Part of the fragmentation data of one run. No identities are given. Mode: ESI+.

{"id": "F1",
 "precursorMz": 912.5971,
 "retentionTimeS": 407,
 "peaks": [[255.229,5.9],[256.234,7.5],[683.383,2.3],[908.642,6.0],[909.438,1.6],[909.481,1.3],[909.648,3.3],[910.444,1.5],[910.646,1.3],[912.598,100.0]]}

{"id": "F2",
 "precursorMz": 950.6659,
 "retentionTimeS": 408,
 "peaks": [[89.058,6.9],[133.083,8.9],[177.111,3.7],[255.231,100.0],[256.234,17.8],[257.236,3.3],[283.261,2.0],[299.256,2.7],[933.645,2.6],[950.664,51.0]]}

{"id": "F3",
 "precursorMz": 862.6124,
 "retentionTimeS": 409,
 "peaks": [[89.058,5.6],[133.084,9.1],[177.111,3.4],[255.231,100.0],[256.233,16.1],[845.583,3.3],[862.612,56.3]]}

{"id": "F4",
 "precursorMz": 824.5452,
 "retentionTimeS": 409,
 "peaks": [[255.231,3.7],[256.233,3.2],[595.334,2.0],[820.588,3.3],[821.586,1.8],[824.545,100.0]]}

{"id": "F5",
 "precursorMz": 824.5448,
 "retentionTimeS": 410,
 "peaks": [[255.230,3.8],[256.234,4.5],[257.236,1.7],[595.333,2.4],[820.591,3.6],[821.597,1.9],[824.545,100.0]]}

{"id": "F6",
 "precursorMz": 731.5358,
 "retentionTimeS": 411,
 "peaks": [[89.058,4.9],[133.085,6.2],[177.111,2.2],[255.231,100.0],[256.234,15.6],[713.506,6.7],[714.509,2.4],[731.536,19.7]]}

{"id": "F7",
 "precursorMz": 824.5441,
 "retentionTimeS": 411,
 "peaks": [[255.231,5.3],[256.234,2.9],[595.330,2.8],[820.594,3.5],[821.596,2.5],[824.545,100.0]]}

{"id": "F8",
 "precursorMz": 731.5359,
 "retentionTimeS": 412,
 "peaks": [[89.058,4.5],[133.084,5.6],[177.110,2.4],[255.230,100.0],[256.234,16.8],[713.505,12.1],[714.510,4.6],[731.536,34.2]]}

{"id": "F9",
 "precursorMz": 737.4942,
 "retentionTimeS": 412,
 "peaks": [[735.488,100.0],[737.495,10.5]]}

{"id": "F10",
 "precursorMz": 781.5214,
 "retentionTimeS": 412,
 "peaks": [[779.515,100.0],[781.523,10.5]]}

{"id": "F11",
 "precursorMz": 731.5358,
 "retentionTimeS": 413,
 "peaks": [[89.058,5.5],[133.084,6.0],[177.110,2.6],[255.231,100.0],[256.234,18.0],[713.505,8.0],[714.508,3.1],[731.536,22.1]]}

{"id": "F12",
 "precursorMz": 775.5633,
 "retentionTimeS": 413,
 "peaks": [[89.058,6.8],[133.084,6.4],[177.109,2.7],[255.231,100.0],[256.234,17.5],[757.530,5.0],[775.564,19.0]]}

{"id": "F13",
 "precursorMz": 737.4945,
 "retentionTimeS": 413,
 "peaks": [[735.488,100.0],[737.495,10.7]]}

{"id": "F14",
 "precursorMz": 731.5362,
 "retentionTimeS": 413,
 "peaks": [[89.058,5.3],[133.084,6.3],[177.110,2.0],[255.231,100.0],[256.234,17.5],[713.508,5.5],[714.508,2.4],[731.536,17.9]]}

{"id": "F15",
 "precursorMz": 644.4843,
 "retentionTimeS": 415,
 "peaks": [[89.058,4.3],[133.084,4.7],[255.230,100.0],[256.234,17.0],[625.453,12.8],[626.455,4.2],[642.479,46.8],[644.484,4.0]]}

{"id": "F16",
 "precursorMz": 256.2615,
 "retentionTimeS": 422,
 "peaks": [[76.016,1.6],[79.054,2.1],[81.068,2.7],[85.101,2.3],[87.043,2.7],[123.120,2.4],[144.142,4.0],[156.170,1.7],[239.154,1.8],[256.262,100.0]]}

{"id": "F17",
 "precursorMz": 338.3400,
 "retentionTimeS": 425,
 "peaks": [[83.048,44.4],[95.082,48.9],[109.096,100.0],[121.100,62.2],[256.863,35.6],[322.318,62.2],[336.192,37.8]]}

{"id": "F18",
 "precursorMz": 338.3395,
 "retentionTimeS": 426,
 "peaks": [[80.944,13.0],[82.944,13.5],[153.128,22.0],[241.023,15.5],[252.239,15.0],[277.130,13.5],[280.237,14.5],[320.310,13.5],[336.231,13.5],[338.339,100.0]]}

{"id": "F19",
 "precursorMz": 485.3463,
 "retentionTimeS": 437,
 "peaks": [[93.072,6.1],[124.076,4.8],[142.951,6.7],[215.119,5.0],[239.193,5.8],[249.149,7.2],[339.182,6.9],[465.379,5.8],[483.353,5.6],[485.346,100.0]]}

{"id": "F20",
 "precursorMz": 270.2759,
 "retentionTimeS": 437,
 "peaks": [[85.099,5.7],[158.155,5.1],[160.061,7.7],[228.231,15.6],[229.231,8.0],[270.277,100.0]]}

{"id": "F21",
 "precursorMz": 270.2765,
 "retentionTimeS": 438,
 "peaks": [[123.077,9.5],[205.151,9.1],[228.228,42.3],[229.230,8.2],[251.195,12.3],[253.126,7.6],[254.113,9.5],[254.249,5.7],[270.275,100.0]]}

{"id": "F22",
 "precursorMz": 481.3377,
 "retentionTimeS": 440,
 "peaks": [[87.043,3.9],[89.058,25.7],[133.084,21.3],[177.110,10.6],[199.123,5.1],[221.134,3.4],[239.232,4.5],[283.261,100.0],[284.267,22.6],[479.334,4.6]]}

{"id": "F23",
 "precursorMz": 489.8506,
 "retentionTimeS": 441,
 "peaks": [[89.058,6.0],[95.086,3.9],[133.085,15.5],[171.136,19.9],[177.114,3.2],[239.239,3.7],[254.142,2.9],[283.261,100.0],[284.266,19.5],[488.295,11.7]]}

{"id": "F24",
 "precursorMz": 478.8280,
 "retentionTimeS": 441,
 "peaks": [[89.058,18.6],[95.085,4.0],[133.082,18.1],[175.079,2.5],[177.109,10.0],[188.102,2.8],[239.233,2.7],[283.262,100.0],[284.266,25.2],[285.262,4.7]]}

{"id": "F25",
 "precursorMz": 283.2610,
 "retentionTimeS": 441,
 "peaks": [[95.084,8.3],[97.100,14.6],[112.120,8.3],[123.120,12.5],[125.094,7.3],[149.128,8.6],[246.242,9.4],[247.241,10.4],[264.249,10.9],[283.260,100.0]]}

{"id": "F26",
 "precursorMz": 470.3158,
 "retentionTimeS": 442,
 "peaks": [[89.056,12.0],[133.082,10.2],[188.101,5.6],[210.115,9.0],[240.236,5.4],[283.261,100.0],[284.264,23.4],[285.266,7.6],[307.266,4.8],[470.312,11.4]]}

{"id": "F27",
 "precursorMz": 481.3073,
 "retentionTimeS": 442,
 "peaks": [[89.058,18.7],[131.067,2.6],[133.084,19.2],[177.111,8.8],[221.136,3.4],[239.238,3.0],[283.262,79.2],[284.265,19.6],[470.317,3.3],[481.307,100.0]]}

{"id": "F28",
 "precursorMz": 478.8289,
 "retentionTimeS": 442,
 "peaks": [[89.058,13.1],[109.100,3.5],[133.083,8.8],[134.087,2.8],[177.109,3.4],[188.102,3.0],[239.233,5.2],[283.262,100.0],[284.264,19.0],[470.318,3.0]]}

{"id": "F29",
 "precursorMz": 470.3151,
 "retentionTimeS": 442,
 "peaks": [[89.057,7.6],[95.084,4.1],[109.106,3.5],[133.086,4.6],[210.114,5.0],[239.233,5.7],[283.263,100.0],[284.265,22.9],[467.282,4.3],[470.317,13.8]]}

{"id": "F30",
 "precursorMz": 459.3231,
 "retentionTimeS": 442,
 "peaks": [[87.042,3.0],[89.058,37.8],[133.084,40.2],[177.108,10.5],[221.139,7.5],[239.235,8.6],[283.261,100.0],[284.264,20.8],[285.264,3.1],[457.352,10.5]]}

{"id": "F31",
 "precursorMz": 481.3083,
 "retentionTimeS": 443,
 "peaks": [[89.057,10.5],[133.084,13.5],[177.110,9.7],[221.136,3.6],[239.238,4.1],[283.261,60.1],[284.264,13.5],[470.321,2.8],[479.334,2.5],[481.306,100.0]]}

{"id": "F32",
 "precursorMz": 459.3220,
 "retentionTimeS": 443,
 "peaks": [[87.043,3.0],[89.057,24.3],[131.068,3.4],[133.084,12.3],[177.109,12.6],[221.134,6.9],[239.235,4.9],[283.262,100.0],[284.268,19.6],[457.348,17.3]]}

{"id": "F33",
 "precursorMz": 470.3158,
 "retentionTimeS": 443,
 "peaks": [[89.058,4.7],[95.087,4.4],[133.085,9.8],[137.130,5.6],[166.092,4.4],[239.229,7.5],[283.262,100.0],[284.265,18.4],[377.214,5.0],[470.316,7.0]]}

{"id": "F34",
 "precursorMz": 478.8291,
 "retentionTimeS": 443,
 "peaks": [[89.059,12.3],[95.083,4.6],[133.083,9.7],[177.110,11.1],[199.165,3.9],[221.133,3.5],[239.235,6.6],[265.159,4.5],[283.261,100.0],[284.264,13.6]]}

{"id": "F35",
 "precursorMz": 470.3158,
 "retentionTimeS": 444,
 "peaks": [[89.057,6.9],[123.117,3.7],[133.084,9.1],[166.092,6.4],[188.100,3.9],[239.234,9.3],[240.236,4.7],[283.262,100.0],[284.266,30.9],[470.317,11.2]]}

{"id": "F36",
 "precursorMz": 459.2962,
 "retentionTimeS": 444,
 "peaks": [[89.057,26.8],[95.085,5.9],[133.085,15.4],[155.096,6.3],[177.111,4.9],[239.233,6.4],[283.261,100.0],[284.265,14.4],[457.344,12.1],[459.292,56.2]]}

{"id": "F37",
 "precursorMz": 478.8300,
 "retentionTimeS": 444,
 "peaks": [[89.058,15.7],[95.082,4.0],[133.087,6.5],[177.117,3.5],[199.127,3.5],[239.241,5.4],[283.262,100.0],[284.267,22.9],[470.307,3.2],[470.823,3.4]]}

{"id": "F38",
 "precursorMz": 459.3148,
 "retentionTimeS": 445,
 "peaks": [[89.058,25.4],[133.084,22.6],[171.138,3.8],[175.094,3.7],[177.110,16.7],[199.169,2.9],[221.139,7.9],[283.261,100.0],[284.264,17.9],[457.353,4.4]]}

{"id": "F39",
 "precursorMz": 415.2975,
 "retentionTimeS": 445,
 "peaks": [[87.041,8.6],[89.058,49.6],[133.083,12.4],[168.108,8.0],[177.117,22.7],[283.182,8.2],[283.260,100.0],[284.264,12.4],[383.333,10.8],[413.334,14.5]]}

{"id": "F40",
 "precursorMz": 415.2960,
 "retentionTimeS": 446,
 "peaks": [[81.066,11.3],[89.056,20.0],[119.083,8.7],[133.084,41.7],[155.097,11.1],[177.112,13.2],[283.262,100.0],[284.263,19.7],[397.301,8.2],[412.747,10.6]]}

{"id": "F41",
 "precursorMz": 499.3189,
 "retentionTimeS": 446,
 "peaks": [[89.060,3.3],[171.135,7.2],[221.139,4.4],[255.224,2.9],[262.266,3.8],[283.258,13.2],[441.313,5.6],[497.306,4.4],[497.352,6.7],[499.323,100.0]]}

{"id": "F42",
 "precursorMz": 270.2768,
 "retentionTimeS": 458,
 "peaks": [[83.084,1.7],[85.100,1.5],[181.153,2.3],[270.277,100.0]]}

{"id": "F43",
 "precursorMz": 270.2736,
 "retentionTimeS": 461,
 "peaks": [[85.024,1.7],[85.100,1.9],[95.086,2.0],[96.091,1.8],[127.110,2.4],[207.129,2.2],[270.277,100.0]]}

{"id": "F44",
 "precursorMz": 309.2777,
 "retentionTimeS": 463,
 "peaks": [[95.086,9.4],[109.100,12.5],[121.027,5.2],[168.865,8.1],[183.142,10.7],[200.855,7.0],[248.877,8.4],[270.281,13.0],[272.859,10.2],[309.274,100.0]]}

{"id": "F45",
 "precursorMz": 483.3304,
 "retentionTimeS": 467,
 "peaks": [[481.349,100.0],[483.330,13.0]]}

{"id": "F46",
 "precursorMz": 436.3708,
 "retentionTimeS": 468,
 "peaks": [[89.060,3.5],[98.983,100.0],[109.098,3.8],[116.995,6.0],[169.197,4.6],[252.126,5.2],[267.162,4.4],[268.163,9.5],[297.287,8.8],[389.228,4.0]]}

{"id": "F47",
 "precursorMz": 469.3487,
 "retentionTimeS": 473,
 "peaks": [[133.085,7.0],[227.202,12.1],[312.295,4.2],[466.529,4.4],[467.295,3.4],[467.333,3.2],[467.365,6.1],[467.492,5.5],[467.534,5.6],[469.348,100.0]]}

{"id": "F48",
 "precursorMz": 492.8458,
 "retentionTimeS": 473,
 "peaks": [[89.058,26.3],[133.083,24.9],[155.099,4.5],[171.135,13.6],[177.110,11.9],[199.165,4.4],[227.199,11.3],[297.277,15.9],[311.292,100.0],[312.294,14.1]]}

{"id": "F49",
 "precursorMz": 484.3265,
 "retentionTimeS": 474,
 "peaks": [[89.058,6.0],[97.099,7.4],[111.114,8.7],[227.199,10.2],[247.253,6.2],[267.283,8.6],[311.291,100.0],[312.295,34.5],[481.339,6.4],[482.354,10.3]]}

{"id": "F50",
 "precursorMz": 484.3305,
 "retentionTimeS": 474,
 "peaks": [[89.058,12.0],[97.099,4.6],[111.115,5.4],[133.083,8.2],[227.199,7.1],[267.267,5.1],[311.294,100.0],[312.294,20.3],[333.184,4.6],[481.263,5.6]]}

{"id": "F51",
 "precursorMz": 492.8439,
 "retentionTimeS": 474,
 "peaks": [[89.058,18.6],[97.100,2.9],[133.084,16.8],[171.137,3.1],[177.111,11.4],[267.266,3.5],[297.284,3.2],[311.293,100.0],[312.295,18.4],[313.299,3.3]]}

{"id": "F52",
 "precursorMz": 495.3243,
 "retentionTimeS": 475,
 "peaks": [[89.058,14.7],[133.084,15.4],[175.095,2.2],[177.111,11.1],[199.124,3.6],[221.139,3.7],[265.161,2.7],[311.293,76.2],[312.296,12.7],[495.323,100.0]]}

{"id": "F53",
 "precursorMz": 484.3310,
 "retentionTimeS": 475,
 "peaks": [[85.100,6.0],[89.056,11.7],[97.099,5.2],[123.114,4.6],[133.084,7.9],[188.099,4.9],[267.264,5.5],[311.293,100.0],[312.296,28.2],[353.225,4.2]]}

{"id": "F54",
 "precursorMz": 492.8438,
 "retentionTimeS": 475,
 "peaks": [[89.058,11.1],[133.085,9.7],[171.135,3.3],[177.111,10.5],[199.123,2.0],[267.266,3.2],[297.279,2.9],[311.293,100.0],[312.295,19.7]]}

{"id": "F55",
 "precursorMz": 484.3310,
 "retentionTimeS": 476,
 "peaks": [[87.041,5.3],[89.058,4.9],[109.100,5.8],[123.113,4.6],[133.084,5.3],[144.076,6.3],[267.266,7.9],[311.259,6.3],[311.295,100.0],[312.297,29.5]]}

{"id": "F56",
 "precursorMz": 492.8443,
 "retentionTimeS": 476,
 "peaks": [[89.058,24.2],[133.084,13.8],[175.093,3.6],[177.109,9.3],[267.263,3.3],[268.267,3.3],[297.277,4.5],[311.294,100.0],[312.296,12.8],[313.300,4.1]]}

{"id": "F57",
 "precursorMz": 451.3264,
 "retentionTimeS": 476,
 "peaks": [[89.058,51.6],[133.083,36.4],[177.112,22.6],[227.197,7.4],[243.149,8.8],[286.695,6.7],[311.177,6.9],[311.292,100.0],[312.294,41.2],[413.216,6.9]]}

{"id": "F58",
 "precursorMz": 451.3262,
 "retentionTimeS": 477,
 "peaks": [[89.057,18.1],[133.083,13.7],[155.097,5.5],[171.134,5.7],[177.115,10.9],[221.140,5.8],[227.200,6.5],[283.267,6.4],[311.295,100.0],[312.298,29.8]]}

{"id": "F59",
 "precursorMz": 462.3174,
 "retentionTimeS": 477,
 "peaks": [[89.059,12.0],[133.081,9.1],[227.193,6.4],[297.276,7.7],[298.284,6.4],[311.295,100.0],[311.872,6.3],[312.301,35.4],[333.189,11.3],[460.400,8.8]]}

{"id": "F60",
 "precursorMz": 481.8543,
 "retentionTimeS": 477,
 "peaks": [[95.084,4.9],[133.084,4.9],[144.072,5.2],[239.151,5.6],[267.270,13.1],[311.294,100.0],[312.300,20.5],[313.310,5.2],[479.288,4.5],[480.305,10.3]]}

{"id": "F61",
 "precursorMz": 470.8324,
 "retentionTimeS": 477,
 "peaks": [[87.043,5.1],[89.058,33.6],[117.088,3.1],[131.068,3.2],[133.062,3.4],[133.082,27.6],[177.109,8.3],[221.138,7.3],[311.294,100.0],[312.299,13.8]]}

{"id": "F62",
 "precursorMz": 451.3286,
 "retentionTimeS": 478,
 "peaks": [[87.043,4.6],[89.058,31.7],[98.983,11.3],[133.084,24.6],[171.135,13.3],[177.111,13.1],[183.175,7.3],[267.267,6.9],[311.293,100.0],[312.296,23.8]]}

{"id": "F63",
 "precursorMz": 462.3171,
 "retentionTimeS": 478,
 "peaks": [[89.054,7.5],[97.099,6.5],[133.084,13.9],[166.086,13.6],[243.121,8.9],[267.264,6.7],[297.283,6.1],[311.294,100.0],[312.297,18.0],[405.294,6.5]]}

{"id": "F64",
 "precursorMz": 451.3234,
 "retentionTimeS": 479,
 "peaks": [[81.069,9.5],[89.058,40.1],[109.100,17.4],[133.085,39.7],[171.135,14.9],[177.109,20.9],[183.173,11.9],[267.262,12.8],[311.293,100.0],[312.297,42.5]]}

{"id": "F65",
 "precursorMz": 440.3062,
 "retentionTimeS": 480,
 "peaks": [[85.104,36.0],[98.983,31.0],[99.119,33.0],[133.089,41.0],[162.090,25.0],[267.259,33.0],[268.273,36.0],[311.294,100.0],[401.245,26.0],[438.507,41.0]]}

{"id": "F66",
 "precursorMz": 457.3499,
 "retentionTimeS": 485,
 "peaks": [[127.114,7.9],[285.249,7.9],[311.292,71.2],[312.302,14.2],[417.165,11.7],[443.391,7.9],[454.321,48.4],[454.426,13.0],[455.323,11.1],[457.346,100.0]]}

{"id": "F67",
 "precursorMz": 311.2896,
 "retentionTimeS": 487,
 "peaks": [[83.082,0.8],[88.074,1.4],[95.080,0.8],[97.097,1.0],[129.127,0.6],[131.048,0.6],[151.137,0.8],[270.281,1.0],[271.283,0.6],[311.293,100.0]]}

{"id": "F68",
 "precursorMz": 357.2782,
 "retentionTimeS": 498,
 "peaks": [[119.057,9.3],[149.128,10.2],[161.112,9.6],[175.142,10.7],[195.137,12.2],[308.893,10.2],[331.309,13.4],[355.256,12.2],[355.283,14.6],[357.275,100.0]]}

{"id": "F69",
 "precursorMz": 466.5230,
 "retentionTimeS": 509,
 "peaks": [[98.980,86.7],[167.054,68.3],[199.125,45.0],[213.156,58.3],[223.044,53.3],[227.200,60.0],[229.216,70.0],[293.132,56.7],[341.274,53.3],[464.476,100.0]]}

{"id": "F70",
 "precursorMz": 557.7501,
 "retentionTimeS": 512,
 "peaks": [[82.074,3.9],[111.091,4.0],[115.076,5.7],[117.087,20.3],[145.084,4.1],[173.137,5.3],[283.261,3.3],[293.286,4.7],[312.292,4.7],[555.386,100.0]]}

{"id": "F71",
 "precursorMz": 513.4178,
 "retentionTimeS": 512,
 "peaks": [[137.101,3.1],[141.123,3.1],[180.969,3.6],[341.302,3.1],[454.406,3.3],[510.381,3.7],[511.320,8.9],[511.362,61.4],[511.479,2.9],[513.412,100.0]]}

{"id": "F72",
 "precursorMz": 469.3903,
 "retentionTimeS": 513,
 "peaks": [[149.132,6.6],[151.108,6.6],[162.907,7.4],[451.483,7.6],[466.494,18.0],[466.529,28.7],[467.338,27.0],[467.489,6.8],[467.537,22.8],[469.385,100.0]]}

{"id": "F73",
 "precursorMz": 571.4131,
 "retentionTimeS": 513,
 "peaks": [[115.113,18.9],[139.072,7.3],[173.153,16.1],[185.133,11.3],[227.202,11.4],[311.296,10.5],[349.838,7.7],[398.298,6.6],[569.402,100.0],[571.413,26.3]]}

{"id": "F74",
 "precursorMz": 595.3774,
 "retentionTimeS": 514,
 "peaks": [[117.091,18.2],[157.123,26.9],[227.197,100.0],[228.202,26.9],[310.313,44.2],[311.292,46.0],[312.308,19.3],[356.062,13.0],[593.600,25.8],[595.381,50.0]]}

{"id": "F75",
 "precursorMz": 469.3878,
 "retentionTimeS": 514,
 "peaks": [[95.078,6.2],[189.163,5.0],[247.145,5.8],[299.254,7.3],[466.532,32.4],[467.290,6.0],[467.335,39.6],[467.509,22.7],[467.541,21.2],[469.383,100.0]]}

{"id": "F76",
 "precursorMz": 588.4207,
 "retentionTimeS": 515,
 "peaks": [[115.073,12.1],[133.082,8.5],[189.131,8.3],[199.167,9.4],[227.200,100.0],[228.203,12.1],[311.294,23.1],[585.440,33.3],[585.910,13.6],[586.436,27.7]]}

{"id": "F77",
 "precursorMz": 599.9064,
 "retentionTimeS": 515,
 "peaks": [[87.042,38.4],[183.167,11.1],[227.199,100.0],[228.200,23.9],[229.149,10.1],[231.163,9.0],[371.231,11.1],[435.299,8.8],[597.438,17.6],[597.515,9.4]]}

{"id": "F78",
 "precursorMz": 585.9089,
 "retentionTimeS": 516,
 "peaks": [[95.083,7.5],[183.175,5.8],[217.195,5.2],[227.198,100.0],[228.204,11.5],[311.290,7.9],[582.397,6.9],[582.903,11.3],[583.427,6.0],[585.913,26.0]]}

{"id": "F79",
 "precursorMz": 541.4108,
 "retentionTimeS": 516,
 "peaks": [[87.041,15.4],[128.069,7.2],[227.200,7.6],[256.258,16.1],[263.087,7.6],[282.313,14.6],[283.284,18.8],[284.257,9.7],[538.560,13.3],[541.408,100.0]]}

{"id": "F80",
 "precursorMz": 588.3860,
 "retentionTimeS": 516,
 "peaks": [[89.059,10.1],[199.167,5.7],[227.199,100.0],[228.204,16.3],[255.236,9.3],[311.292,7.3],[585.434,16.0],[585.906,20.6],[586.407,19.3],[588.384,94.7]]}

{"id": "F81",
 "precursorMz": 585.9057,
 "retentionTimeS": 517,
 "peaks": [[97.103,4.8],[227.200,100.0],[228.199,3.8],[298.302,5.1],[311.304,3.7],[564.570,4.3],[582.878,6.2],[582.905,5.4],[584.393,4.5],[585.908,13.9]]}

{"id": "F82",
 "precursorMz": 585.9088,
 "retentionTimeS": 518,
 "peaks": [[199.170,5.1],[227.199,100.0],[228.201,8.9],[229.204,7.0],[279.182,4.9],[283.263,6.9],[311.290,4.6],[583.430,5.3],[583.526,4.5],[585.912,38.6]]}

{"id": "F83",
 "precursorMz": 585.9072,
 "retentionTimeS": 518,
 "peaks": [[115.112,5.3],[117.090,10.8],[199.172,11.2],[212.134,4.9],[227.199,100.0],[228.203,9.4],[255.230,7.9],[283.261,6.7],[583.423,9.6],[585.911,35.2]]}

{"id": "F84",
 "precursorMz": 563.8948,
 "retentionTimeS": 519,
 "peaks": [[227.198,100.0],[228.202,16.0],[255.231,11.7],[265.259,18.8],[282.278,15.1],[310.310,19.3],[311.295,25.2],[561.319,19.6],[562.323,14.7],[563.896,28.9]]}

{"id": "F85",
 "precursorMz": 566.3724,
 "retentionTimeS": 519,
 "peaks": [[109.098,4.2],[131.068,4.4],[227.198,44.3],[228.206,7.2],[265.251,6.2],[282.278,9.3],[310.305,5.6],[311.294,7.3],[563.896,6.2],[566.374,100.0]]}

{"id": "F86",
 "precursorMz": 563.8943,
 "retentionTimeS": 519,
 "peaks": [[184.175,6.3],[227.200,100.0],[228.210,10.4],[265.254,15.6],[282.279,9.0],[311.285,13.1],[327.336,8.7],[561.328,20.9],[562.327,7.4],[563.898,26.3]]}

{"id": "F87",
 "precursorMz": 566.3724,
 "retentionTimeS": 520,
 "peaks": [[227.198,47.0],[228.201,12.1],[265.249,4.4],[283.261,5.7],[310.308,4.7],[311.292,9.7],[563.893,8.3],[564.395,7.9],[564.443,5.7],[566.373,100.0]]}

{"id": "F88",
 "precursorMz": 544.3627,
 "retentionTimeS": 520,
 "peaks": [[117.089,9.0],[137.130,7.9],[183.167,13.6],[227.201,99.2],[228.202,9.0],[233.170,12.0],[311.291,13.0],[541.450,9.0],[541.530,9.0],[544.362,100.0]]}

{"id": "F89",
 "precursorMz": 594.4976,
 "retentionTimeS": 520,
 "peaks": [[87.041,9.5],[133.083,12.6],[310.305,13.9],[311.304,12.8],[339.325,100.0],[340.326,24.1],[577.464,18.3],[578.470,9.0],[592.427,9.0],[594.490,13.3]]}

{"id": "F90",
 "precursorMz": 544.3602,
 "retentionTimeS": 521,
 "peaks": [[117.091,5.4],[131.070,3.8],[175.132,5.0],[199.171,3.9],[215.146,3.8],[227.199,34.5],[228.202,6.1],[234.040,2.9],[267.169,2.7],[544.358,100.0]]}

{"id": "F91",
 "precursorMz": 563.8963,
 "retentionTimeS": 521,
 "peaks": [[117.087,11.9],[139.111,12.2],[177.161,12.6],[227.199,100.0],[228.200,15.1],[282.275,18.6],[310.309,52.7],[311.293,11.7],[561.325,47.8],[563.901,27.3]]}

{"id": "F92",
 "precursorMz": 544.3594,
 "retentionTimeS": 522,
 "peaks": [[117.093,6.2],[133.053,5.4],[186.121,5.9],[193.154,4.8],[199.168,4.6],[227.199,73.7],[228.202,13.7],[484.354,4.9],[541.613,5.2],[544.359,100.0]]}

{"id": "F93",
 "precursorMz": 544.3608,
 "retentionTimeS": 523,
 "peaks": [[95.086,5.9],[117.088,18.8],[227.199,32.4],[228.198,7.1],[311.296,6.4],[313.198,5.5],[541.372,5.4],[542.329,4.8],[542.387,9.4],[544.361,100.0]]}

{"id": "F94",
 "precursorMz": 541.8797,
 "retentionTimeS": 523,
 "peaks": [[109.103,16.9],[117.092,23.2],[227.199,100.0],[282.304,23.6],[283.254,29.1],[283.281,38.8],[283.314,18.1],[284.292,23.2],[311.300,28.3],[432.461,16.9]]}

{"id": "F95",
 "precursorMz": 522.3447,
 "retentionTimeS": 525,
 "peaks": [[183.172,11.0],[227.199,46.2],[255.225,7.8],[358.140,8.3],[506.529,11.0],[509.421,8.8],[519.444,7.8],[520.358,10.5],[520.583,9.0],[522.348,100.0]]}

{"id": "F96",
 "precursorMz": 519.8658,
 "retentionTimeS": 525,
 "peaks": [[99.114,43.3],[171.133,28.9],[204.807,37.8],[211.207,37.8],[227.199,100.0],[311.224,28.9],[323.214,48.9],[469.379,28.9],[517.330,87.8],[518.332,28.9]]}

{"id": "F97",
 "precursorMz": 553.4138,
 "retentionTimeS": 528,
 "peaks": [[169.101,9.8],[171.138,12.8],[175.136,11.6],[227.193,22.6],[282.278,14.6],[551.358,24.6],[551.420,15.6],[551.513,14.4],[551.620,13.7],[553.409,100.0]]}

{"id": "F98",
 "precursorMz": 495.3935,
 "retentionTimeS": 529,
 "peaks": [[87.044,9.6],[98.983,100.0],[116.991,9.4],[155.176,6.3],[203.124,7.5],[267.169,13.8],[435.360,14.4],[436.365,10.6],[457.337,21.7],[458.342,10.0]]}

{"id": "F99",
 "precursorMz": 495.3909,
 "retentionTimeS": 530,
 "peaks": [[98.984,100.0],[100.988,11.1],[118.040,11.3],[137.006,5.7],[234.225,6.0],[267.172,24.4],[384.702,6.4],[426.480,6.4],[435.359,53.8],[457.338,32.0]]}

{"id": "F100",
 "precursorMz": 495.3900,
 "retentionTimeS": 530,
 "peaks": [[98.984,100.0],[116.997,7.7],[175.146,7.2],[265.130,7.2],[267.170,20.7],[377.208,7.2],[435.359,29.0],[457.341,21.5],[492.512,8.5],[493.560,9.9]]}

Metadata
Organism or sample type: Homo sapiens
MS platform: maXis impact HD
Preparation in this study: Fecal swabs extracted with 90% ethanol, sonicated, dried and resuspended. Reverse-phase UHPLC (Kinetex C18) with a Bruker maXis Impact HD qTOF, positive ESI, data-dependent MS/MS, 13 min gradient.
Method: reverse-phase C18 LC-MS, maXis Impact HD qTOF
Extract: 90% ethanol-water
Material: stool (fecal swab)
Study: American Gut Phase 1 - Metabolomics
Keywords: human, stool, fecal, metabolome
